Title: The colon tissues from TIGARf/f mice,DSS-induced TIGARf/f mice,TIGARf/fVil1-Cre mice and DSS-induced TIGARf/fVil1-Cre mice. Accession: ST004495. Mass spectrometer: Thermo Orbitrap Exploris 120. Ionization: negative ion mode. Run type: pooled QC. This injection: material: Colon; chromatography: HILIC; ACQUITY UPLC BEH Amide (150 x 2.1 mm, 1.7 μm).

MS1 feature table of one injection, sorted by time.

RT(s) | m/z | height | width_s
76 | 315.1368 | 4.4e5 | 2
76 | 362.1580 | 4.3e5 | 2
76 | 397.1394 | 3.7e5 | 2
76 | 577.3509 | 2.6e5 | 1
76 | 463.1688 | 1.9e5 | 1
76 | 523.1899 | 1.5e5 | 1
77 | 116.9726 | 1.9e5 | 10
77 | 198.9042 | 4.5e5 | 12
77 | 223.1704 | 4.0e5 | 2
77 | 247.8922 | 2.9e5 | 12
77 | 171.8853 | 2.6e5 | 10
77 | 313.2749 | 7.5e5 | 2
77 | 244.8971 | 6.3e5 | 11
77 | 323.2593 | 5.4e5 | 2
77 | 362.1716 | 4.2e5 | 1
77 | 227.0938 | 3.2e5 | 5
78 | 308.1901 | 2.9e5 | 1
78 | 301.2173 | 2.3e5 | 1
78 | 253.2173 | 1.0e6 | 2
78 | 167.0201 | 6.1e5 | 2
78 | 178.0509 | 3.2e5 | 8
78 | 225.9267 | 3.2e5 | 10
78 | 149.0096 | 2.7e5 | 2
78 | 335.2205 | 2.1e5 | 1
78 | 417.1481 | 1.9e5 | 1
78 | 321.2437 | 8.8e5 | 3
78 | 289.1592 | 6.1e5 | 1
78 | 262.1483 | 5.7e5 | 1
78 | 335.1462 | 3.1e5 | 2
78 | 256.1168 | 2.1e5 | 1
78 | 275.0673 | 2.0e5 | 3
78 | 403.2467 | 1.7e5 | 2
78 | 381.2619 | 3.5e5 | 3
78 | 217.8783 | 2.3e5 | 12
78 | 261.0882 | 1.9e5 | 2
78 | 124.9914 | 1.5e5 | 1
79 | 159.0564 | 9.7e5 | 1
79 | 189.0669 | 7.7e5 | 1
79 | 472.3466 | 7.2e5 | 1
79 | 345.2431 | 3.6e5 | 2
79 | 151.0513 | 3.1e5 | 1
79 | 224.1657 | 2.0e5 | 1
79 | 275.2017 | 1.9e5 | 2
79 | 629.5144 | 1.8e5 | 1
79 | 287.2228 | 6.9e5 | 2
79 | 307.2279 | 4.7e5 | 2
79 | 369.2255 | 3.3e5 | 3
79 | 352.2156 | 2.0e5 | 1
79 | 446.3307 | 5.0e5 | 1
79 | 470.3247 | 4.7e5 | 5
79 | 733.4817 | 2.5e5 | 1
79 | 436.2524 | 2.2e5 | 2
79 | 458.3307 | 2.0e5 | 1
79 | 343.0325 | 1.6e5 | 1
79 | 96.3916 | 1.5e5 | 1
80 | 275.1434 | 1.1e6 | 1
80 | 401.2306 | 1.1e6 | 2
80 | 196.0251 | 1.0e6 | 1
80 | 444.3151 | 9.8e5 | 2
80 | 343.2273 | 8.7e5 | 2
80 | 377.2303 | 6.3e5 | 3
80 | 241.1809 | 4.6e5 | 4
80 | 466.2993 | 3.4e5 | 1
80 | 404.2049 | 2.6e5 | 2
80 | 483.2342 | 2.3e5 | 2
80 | 380.2049 | 1.5e5 | 1
80 | 96.2792 | 6.5e5 | 1
80 | 183.1390 | 6.1e5 | 2
80 | 199.0070 | 3.9e5 | 1
80 | 495.2782 | 2.9e5 | 1
80 | 273.1860 | 2.9e5 | 1
80 | 278.1066 | 1.7e5 | 1
80 | 418.2992 | 8.6e5 | 1
80 | 495.3807 | 4.3e5 | 14
80 | 321.1296 | 3.9e5 | 1
80 | 709.4811 | 3.9e5 | 2
80 | 438.2685 | 3.6e5 | 1
80 | 242.1011 | 3.0e5 | 1
80 | 403.1318 | 3.0e5 | 1
80 | 315.1126 | 2.7e5 | 1
80 | 255.1003 | 2.6e5 | 1
80 | 218.8765 | 2.6e5 | 11
80 | 432.2517 | 2.3e5 | 1
80 | 417.3216 | 2.0e5 | 12
80 | 457.2739 | 1.8e5 | 1
80 | 287.1403 | 1.6e5 | 78
80 | 172.8304 | 1.6e5 | 10
80 | 285.2435 | 1.2e6 | 2
80 | 416.2837 | 4.4e5 | 2
80 | 241.1445 | 4.3e5 | 2
80 | 333.0855 | 2.7e5 | 1
80 | 379.2466 | 2.6e5 | 6
80 | 1029.5085 | 2.5e5 | 3
80 | 261.1278 | 2.0e5 | 1
80 | 317.2123 | 1.9e5 | 5
80 | 350.1392 | 1.5e5 | 3
80 | 299.1338 | 1.5e5 | 2
80 | 711.4953 | 1.5e5 | 1
81 | 432.2210 | 8.8e5 | 1
81 | 412.2527 | 8.3e5 | 1
81 | 498.3547 | 8.0e5 | 4
81 | 315.1966 | 5.6e5 | 1
81 | 925.5207 | 4.8e5 | 3
81 | 950.4722 | 4.7e5 | 3
81 | 276.0514 | 4.3e5 | 3
81 | 255.1966 | 4.1e5 | 2
81 | 96.3917 | 4.1e5 | 2
81 | 414.2688 | 3.3e5 | 1
81 | 251.1285 | 2.4e5 | 3
81 | 963.4783 | 2.4e5 | 3
81 | 312.1720 | 2.2e5 | 11
81 | 765.5072 | 1.9e5 | 4
81 | 785.5242 | 1.9e5 | 1
81 | 96.6156 | 1.8e5 | 2
81 | 926.4766 | 1.5e5 | 2
81 | 96.2793 | 1.2e6 | 1
81 | 839.4859 | 1.0e6 | 3
81 | 90.8343 | 9.5e5 | 1
81 | 235.1704 | 8.1e5 | 1
81 | 923.5061 | 6.4e5 | 3
81 | 93.5011 | 6.3e5 | 3
81 | 685.3624 | 5.9e5 | 1
81 | 160.0406 | 4.0e5 | 3
81 | 234.0407 | 3.6e5 | 3
81 | 93.6125 | 3.3e5 | 2
81 | 340.2020 | 3.2e5 | 14
81 | 442.2918 | 2.6e5 | 3
81 | 167.8775 | 2.6e5 | 8
81 | 252.1242 | 2.6e5 | 1
81 | 191.1805 | 2.5e5 | 1
81 | 96.5032 | 2.5e5 | 3
81 | 761.5239 | 2.3e5 | 1
81 | 863.4872 | 1.9e5 | 3
81 | 486.3196 | 1.8e5 | 4
81 | 260.0565 | 1.7e5 | 4
81 | 965.4272 | 1.5e5 | 2
81 | 171.0775 | 1.5e5 | 2
81 | 831.5176 | 1.5e5 | 2
81 | 134.8947 | 9.0e5 | 3
81 | 176.0353 | 7.5e5 | 3
81 | 169.1234 | 5.3e5 | 2
81 | 353.2303 | 3.8e5 | 3
81 | 93.7250 | 3.6e5 | 2
81 | 476.2784 | 2.5e5 | 1
81 | 496.2471 | 2.1e5 | 1
81 | 165.0305 | 1.9e5 | 5
81 | 514.3496 | 1.7e5 | 3
81 | 1030.5100 | 1.6e5 | 3
82 | 281.2122 | 8.7e5 | 1
82 | 901.5197 | 7.4e5 | 2
82 | 90.9459 | 5.6e5 | 2
82 | 267.1238 | 5.4e5 | 2
82 | 91.0583 | 5.1e5 | 2
82 | 461.3767 | 4.5e5 | 2
82 | 203.0872 | 4.3e5 | 3
82 | 166.0146 | 3.4e5 | 4
82 | 91.1698 | 2.6e5 | 2
82 | 805.5019 | 2.6e5 | 1
82 | 789.4688 | 2.3e5 | 2
82 | 566.4427 | 2.2e5 | 1
82 | 93.8365 | 2.0e5 | 2
82 | 474.2633 | 1.8e5 | 1
82 | 151.0401 | 1.6e5 | 3
82 | 899.5054 | 1.3e6 | 2
82 | 188.0388 | 8.6e5 | 1
82 | 235.1376 | 8.2e5 | 2
82 | 559.4737 | 7.2e5 | 2
82 | 360.2209 | 6.5e5 | 1
82 | 538.4110 | 5.6e5 | 1
82 | 875.5054 | 5.0e5 | 2
82 | 227.1653 | 4.5e5 | 4
82 | 505.2079 | 4.4e5 | 3
82 | 88.1677 | 4.3e5 | 2
82 | 555.4420 | 4.3e5 | 1
82 | 902.4762 | 2.8e5 | 2
82 | 508.1821 | 2.7e5 | 1
82 | 549.3796 | 2.6e5 | 2
82 | 499.3582 | 2.6e5 | 4
82 | 447.3611 | 2.6e5 | 2
82 | 245.0569 | 2.3e5 | 7
82 | 88.2792 | 2.3e5 | 1
82 | 384.2208 | 2.3e5 | 1
82 | 166.9937 | 2.1e5 | 15
82 | 787.4540 | 2.1e5 | 1
82 | 160.9914 | 2.0e5 | 1
82 | 579.4393 | 1.9e5 | 1
82 | 274.1120 | 1.6e5 | 2
82 | 88.3916 | 1.5e5 | 1
82 | 159.9392 | 1.5e5 | 14
82 | 224.0564 | 1.5e5 | 18
82 | 333.2072 | 1.1e6 | 1
82 | 213.1496 | 8.8e5 | 2
82 | 225.1108 | 8.0e5 | 1
82 | 250.0754 | 6.1e5 | 1
82 | 488.3412 | 5.0e5 | 1
82 | 85.5010 | 3.8e5 | 1
82 | 789.5079 | 2.9e5 | 5
82 | 248.1657 | 2.7e5 | 1
82 | 877.5193 | 2.6e5 | 1
82 | 239.1652 | 2.5e5 | 2
82 | 765.4700 | 2.4e5 | 1
82 | 179.0349 | 2.4e5 | 6
82 | 897.4912 | 2.3e5 | 2
82 | 853.5183 | 2.0e5 | 1
82 | 873.4905 | 1.6e5 | 1
82 | 225.0076 | 1.2e6 | 2
82 | 93.0346 | 1.1e6 | 1
82 | 273.1345 | 7.7e5 | 1
82 | 206.0856 | 7.6e5 | 1
82 | 462.3257 | 7.6e5 | 1
82 | 361.1991 | 7.5e5 | 1
82 | 743.4862 | 6.7e5 | 2
82 | 460.3099 | 6.5e5 | 1
82 | 381.3369 | 5.3e5 | 1
82 | 253.1082 | 5.1e5 | 1
82 | 851.5048 | 4.8e5 | 1
82 | 119.9761 | 4.4e5 | 4
82 | 334.2061 | 4.3e5 | 1
82 | 745.4999 | 4.0e5 | 2
82 | 709.5030 | 3.7e5 | 1
82 | 249.0322 | 3.5e5 | 1
82 | 257.2124 | 2.5e5 | 2
82 | 716.4452 | 2.5e5 | 1
82 | 283.2280 | 2.5e5 | 2
82 | 133.0506 | 2.4e5 | 1
82 | 261.1860 | 2.4e5 | 1
82 | 741.4703 | 2.3e5 | 1
82 | 251.1653 | 1.9e5 | 2
82 | 881.4979 | 1.8e5 | 2
83 | 567.3669 | 5.3e5 | 1
83 | 518.3223 | 4.7e5 | 1
83 | 351.2149 | 4.5e5 | 1
83 | 434.2958 | 3.6e5 | 1
83 | 233.1546 | 3.5e5 | 3
83 | 203.0817 | 3.1e5 | 4
83 | 597.3509 | 3.0e5 | 1
83 | 355.3211 | 2.5e5 | 1
83 | 199.1340 | 2.3e5 | 2
83 | 353.3055 | 2.2e5 | 1
83 | 531.3220 | 2.0e5 | 1
83 | 283.1916 | 1.8e5 | 3
83 | 379.3213 | 1.6e5 | 1
83 | 209.1547 | 1.0e6 | 5
83 | 80.9652 | 9.9e5 | 3
83 | 149.0608 | 8.4e5 | 1
83 | 327.2906 | 5.4e5 | 2
83 | 311.2229 | 5.3e5 | 2
83 | 311.1505 | 4.9e5 | 1
83 | 750.5075 | 4.5e5 | 1
83 | 776.5229 | 3.6e5 | 1
83 | 774.5054 | 3.1e5 | 1
83 | 225.1497 | 3.0e5 | 3
83 | 335.2228 | 3.0e5 | 3
83 | 265.1808 | 2.3e5 | 1
83 | 391.1732 | 1.9e5 | 1
83 | 313.2383 | 9.4e5 | 2
83 | 347.2587 | 8.2e5 | 1
83 | 321.2434 | 7.6e5 | 2
83 | 361.2379 | 5.1e5 | 1
83 | 267.1966 | 4.9e5 | 2
83 | 243.1965 | 4.7e5 | 1
83 | 804.3603 | 4.7e5 | 1
83 | 547.3277 | 3.7e5 | 1
83 | 263.1652 | 3.6e5 | 1
83 | 99.0087 | 3.5e5 | 2
83 | 291.1604 | 3.4e5 | 1
83 | 321.2200 | 3.2e5 | 1
83 | 325.2749 | 3.0e5 | 1
83 | 790.5049 | 2.9e5 | 2
83 | 341.2694 | 2.8e5 | 1
83 | 332.1738 | 2.6e5 | 1
83 | 323.2227 | 2.5e5 | 1
83 | 373.2590 | 2.3e5 | 1
83 | 766.5063 | 1.9e5 | 2
83 | 327.2541 | 1.9e5 | 3
83 | 253.1809 | 1.9e5 | 3
83 | 229.1810 | 1.5e5 | 1
84 | 587.3594 | 1.2e6 | 1
84 | 277.1442 | 8.8e5 | 2
84 | 257.1395 | 8.0e5 | 2
84 | 356.1708 | 7.4e5 | 1
84 | 762.5355 | 7.2e5 | 1
84 | 190.0509 | 6.1e5 | 4
84 | 391.1525 | 5.8e5 | 2
84 | 351.1332 | 5.8e5 | 2
84 | 427.1973 | 5.6e5 | 1
84 | 71.0139 | 4.0e5 | 4
84 | 323.2595 | 3.6e5 | 1
84 | 460.1561 | 3.4e5 | 1
84 | 429.3008 | 3.3e5 | 1
84 | 394.1268 | 3.1e5 | 1
84 | 722.5046 | 2.8e5 | 1
84 | 329.1525 | 2.8e5 | 1
84 | 473.1569 | 2.8e5 | 1
84 | 72.9931 | 2.4e5 | 3
84 | 307.1555 | 2.1e5 | 1
84 | 410.1139 | 2.1e5 | 1
84 | 285.1346 | 2.1e5 | 3
84 | 697.3922 | 1.8e5 | 1
84 | 191.1077 | 1.8e5 | 2
84 | 73.2946 | 1.6e5 | 1
84 | 539.1854 | 6.7e5 | 2
84 | 807.5179 | 5.1e5 | 1
84 | 451.1650 | 4.7e5 | 2
84 | 783.5180 | 3.5e5 | 1
84 | 358.1629 | 3.1e5 | 1
84 | 419.2565 | 3.1e5 | 1
84 | 174.0231 | 3.0e5 | 1
84 | 977.2140 | 2.9e5 | 1
84 | 621.1883 | 2.4e5 | 1
84 | 463.1306 | 2.3e5 | 1
84 | 427.3213 | 2.2e5 | 1
84 | 555.1581 | 2.1e5 | 2
84 | 409.1164 | 2.1e5 | 1
84 | 119.9939 | 2.0e5 | 7
84 | 533.1683 | 1.9e5 | 1
84 | 694.3200 | 1.9e5 | 2
84 | 249.0188 | 1.7e5 | 2
84 | 475.0867 | 1.6e5 | 1
84 | 361.1627 | 1.6e5 | 1
84 | 612.3178 | 9.3e5 | 1
84 | 256.0286 | 8.9e5 | 2
84 | 274.0832 | 4.2e5 | 1
84 | 116.0353 | 2.0e5 | 1
84 | 109.0408 | 1.7e5 | 1
84 | 305.0231 | 1.0e6 | 6
84 | 223.0200 | 7.5e5 | 6
84 | 387.0256 | 6.5e5 | 2
84 | 747.5181 | 5.2e5 | 4
84 | 551.0319 | 1.6e5 | 1
84 | 402.9997 | 1.5e5 | 6
85 | 381.0088 | 3.6e5 | 5
85 | 463.0120 | 2.6e5 | 2
85 | 469.0290 | 2.4e5 | 2
85 | 189.0670 | 2.4e5 | 2
85 | 124.0016 | 2.4e5 | 6
85 | 225.9945 | 2.2e5 | 7
85 | 259.1088 | 1.9e5 | 1
85 | 283.0285 | 1.8e5 | 6
85 | 746.5055 | 1.6e5 | 3
85 | 390.0002 | 1.6e5 | 3
85 | 121.9441 | 1.8e5 | 5
85 | 358.9457 | 1.4e5 | 5
85 | 172.9579 | 4.2e5 | 2
85 | 154.9474 | 2.9e5 | 2
85 | 93.0207 | 2.7e5 | 148
85 | 276.9432 | 2.4e5 | 1
85 | 254.9610 | 1.9e5 | 1
85 | 488.2361 | 1.9e5 | 1
85 | 187.0513 | 1.8e5 | 5
85 | 314.9279 | 1.7e5 | 2
86 | 119.9470 | 4.8e5 | 6
86 | 232.0252 | 4.0e5 | 6
86 | 172.8303 | 2.1e5 | 8
86 | 232.9247 | 2.1e5 | 2
86 | 182.0459 | 1.7e5 | 3
86 | 336.9098 | 1.5e5 | 2
86 | 665.4274 | 1.5e5 | 2
86 | 110.9757 | 1.0e6 | 1
86 | 112.9856 | 9.6e5 | 28
86 | 170.8332 | 3.4e5 | 8
86 | 785.1722 | 3.4e5 | 6
86 | 299.0317 | 4.4e5 | 2
86 | 598.4185 | 1.1e6 | 2
86 | 405.0789 | 7.0e5 | 2
86 | 505.1352 | 4.8e5 | 2
86 | 487.0823 | 2.9e5 | 2
86 | 242.0700 | 2.5e5 | 2
86 | 399.0618 | 2.3e5 | 2
86 | 587.1386 | 2.1e5 | 1
86 | 481.0650 | 2.0e5 | 2
86 | 427.0609 | 1.9e5 | 2
86 | 306.0609 | 1.7e5 | 2
87 | 595.4441 | 2.7e5 | 3
87 | 229.0619 | 2.5e5 | 3
87 | 114.0197 | 1.9e5 | 2
88 | 239.0310 | 4.7e5 | 3
88 | 85.0043 | 1.2e6 | 3
88 | 187.9693 | 1.9e5 | 4
88 | 225.1107 | 1.7e5 | 4
88 | 451.1203 | 1.5e5 | 5
89 | 87.0088 | 1.0e6 | 4
89 | 97.0295 | 5.0e5 | 3
89 | 115.0401 | 4.9e5 | 4
89 | 89.0244 | 2.5e5 | 9
89 | 73.0295 | 4.9e5 | 13
89 | 279.1965 | 1.7e5 | 2
90 | 348.2750 | 1.0e6 | 5
90 | 175.0513 | 3.8e5 | 3
90 | 101.0608 | 2.4e5 | 9
91 | 486.8761 | 6.5e5 | 4
91 | 222.9522 | 4.7e5 | 9
91 | 222.8742 | 3.5e5 | 3
91 | 656.8314 | 2.7e5 | 4
91 | 134.8947 | 2.7e5 | 3
91 | 243.8829 | 1.6e5 | 7
91 | 241.9227 | 1.5e5 | 4
91 | 247.8922 | 1.1e6 | 7
91 | 401.8983 | 1.1e6 | 4
91 | 211.9467 | 8.6e5 | 6
